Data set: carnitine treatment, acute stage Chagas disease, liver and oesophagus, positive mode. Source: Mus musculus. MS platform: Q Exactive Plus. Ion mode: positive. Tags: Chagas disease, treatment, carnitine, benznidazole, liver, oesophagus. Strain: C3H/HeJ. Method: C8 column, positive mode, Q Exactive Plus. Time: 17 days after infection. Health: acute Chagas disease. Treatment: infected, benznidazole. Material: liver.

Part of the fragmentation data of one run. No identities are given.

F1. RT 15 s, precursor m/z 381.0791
381.078: 100
70.869: 16
169.583: 4
126.389: 4
56.274: 3
83.207: 3
62.099: 3
65.483: 3
81.167: 3
51.609: 3
54.983: 3
85.596: 3

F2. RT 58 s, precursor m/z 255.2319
57.071: 100
84.081: 86
182.096: 86
69.070: 81
95.086: 80
81.034: 77
81.070: 73
70.066: 71
55.055: 70
61.040: 64
67.055: 63
228.102: 58
140.068: 55
83.086: 54
236.091: 50
111.081: 45
79.055: 45
109.102: 44
71.086: 44
112.051: 43
86.097: 43
93.070: 43
107.086: 43
56.965: 41
206.082: 38
85.029: 38
120.081: 37
188.070: 37

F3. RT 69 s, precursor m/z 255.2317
57.071: 100
69.070: 96
182.096: 91
81.034: 88
228.102: 74
81.070: 73
83.086: 70
84.081: 69
95.086: 66
70.066: 65
55.055: 62
140.068: 60
61.040: 56
112.051: 56
67.055: 52
93.070: 50
71.086: 49
79.055: 47
127.039: 47
86.097: 44
97.102: 43
56.965: 42
236.091: 41
206.081: 35
121.101: 34
91.054: 33
111.081: 33
210.093: 33

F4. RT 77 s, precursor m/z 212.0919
70.066: 100
193.930: 80
81.070: 68
188.924: 68
212.088: 68
56.965: 65
85.029: 58
67.055: 56
81.034: 54
86.097: 53
95.086: 50
98.060: 47
69.070: 47
79.055: 44
93.070: 44
170.914: 44
172.952: 43
88.076: 42
84.081: 41
55.055: 41
166.086: 40
91.054: 40
95.049: 38
110.060: 37
84.960: 34
210.112: 31
72.081: 31
98.976: 30

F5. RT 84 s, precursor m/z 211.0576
70.066: 100
56.965: 92
86.097: 76
186.965: 74
188.925: 73
193.930: 72
85.029: 68
81.034: 65
67.055: 62
81.070: 61
193.047: 57
95.086: 56
79.055: 53
91.055: 50
93.070: 49
84.081: 48
69.070: 47
98.060: 47
166.086: 46
164.107: 43
211.059: 43
170.914: 42
114.066: 42
95.050: 40
69.034: 36
110.060: 36
111.044: 35
105.070: 35

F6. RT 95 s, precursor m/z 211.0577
56.965: 100
70.066: 92
193.047: 92
186.965: 77
193.930: 68
188.924: 63
86.097: 60
85.029: 59
211.058: 59
67.055: 57
81.034: 57
95.086: 53
81.070: 52
91.055: 50
69.070: 46
79.055: 46
95.049: 46
93.070: 46
55.055: 41
176.981: 40
98.060: 39
164.107: 39
105.070: 38
114.066: 38
84.081: 35
166.086: 35
170.913: 33
83.050: 32

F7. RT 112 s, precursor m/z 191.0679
91.055: 100
56.965: 96
105.963: 87
67.055: 85
111.044: 79
105.070: 71
191.068: 62
162.054: 61
79.055: 60
93.070: 57
81.070: 50
81.034: 45
117.070: 45
167.977: 43
121.966: 43
164.984: 43
133.065: 42
72.081: 41
83.049: 40
55.019: 37
95.050: 37
119.086: 36
146.060: 35
131.086: 34
107.960: 34
55.055: 34
97.029: 32
69.070: 32

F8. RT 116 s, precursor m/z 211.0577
70.066: 100
56.965: 75
186.965: 74
67.055: 71
211.058: 71
81.070: 70
81.034: 65
86.097: 64
95.086: 63
193.930: 59
193.047: 58
69.070: 55
79.055: 54
105.070: 53
93.070: 52
188.924: 49
164.107: 49
85.029: 48
91.055: 44
83.050: 44
98.060: 42
176.981: 42
55.055: 41
95.049: 41
107.086: 36
166.086: 36
110.060: 33
109.065: 33

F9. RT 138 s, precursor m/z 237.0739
237.073: 100
91.055: 65
79.055: 63
105.070: 47
107.049: 47
67.055: 45
117.070: 44
81.034: 41
81.070: 40
95.049: 39
93.070: 37
84.081: 34
129.070: 34
131.085: 32
133.065: 31
114.055: 31
95.086: 30
55.055: 29
119.086: 28
147.080: 26
161.096: 26
107.086: 25
69.070: 24
145.065: 24
109.065: 24
163.075: 23
55.019: 22
192.065: 22

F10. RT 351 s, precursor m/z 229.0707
127.039: 100
118.967: 75
163.965: 74
67.055: 68
84.081: 66
210.112: 62
124.087: 59
187.060: 58
81.034: 55
98.097: 53
137.060: 53
96.081: 52
116.952: 50
119.975: 49
183.065: 49
165.054: 44
98.060: 43
212.091: 40
91.055: 39
182.096: 39
212.126: 38
105.070: 38
169.049: 36
85.029: 36
57.034: 36
109.101: 35
140.107: 34
126.091: 34

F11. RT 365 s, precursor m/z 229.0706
84.960: 100
207.024: 97
127.039: 85
84.081: 74
67.055: 69
98.097: 62
113.964: 62
210.112: 61
182.096: 58
81.034: 54
163.964: 54
96.081: 51
187.060: 51
105.070: 48
137.059: 46
98.060: 44
55.935: 44
163.940: 44
183.065: 43
118.967: 42
165.054: 42
81.070: 41
169.049: 40
57.034: 39
55.055: 38
69.070: 38
212.126: 38
86.097: 37
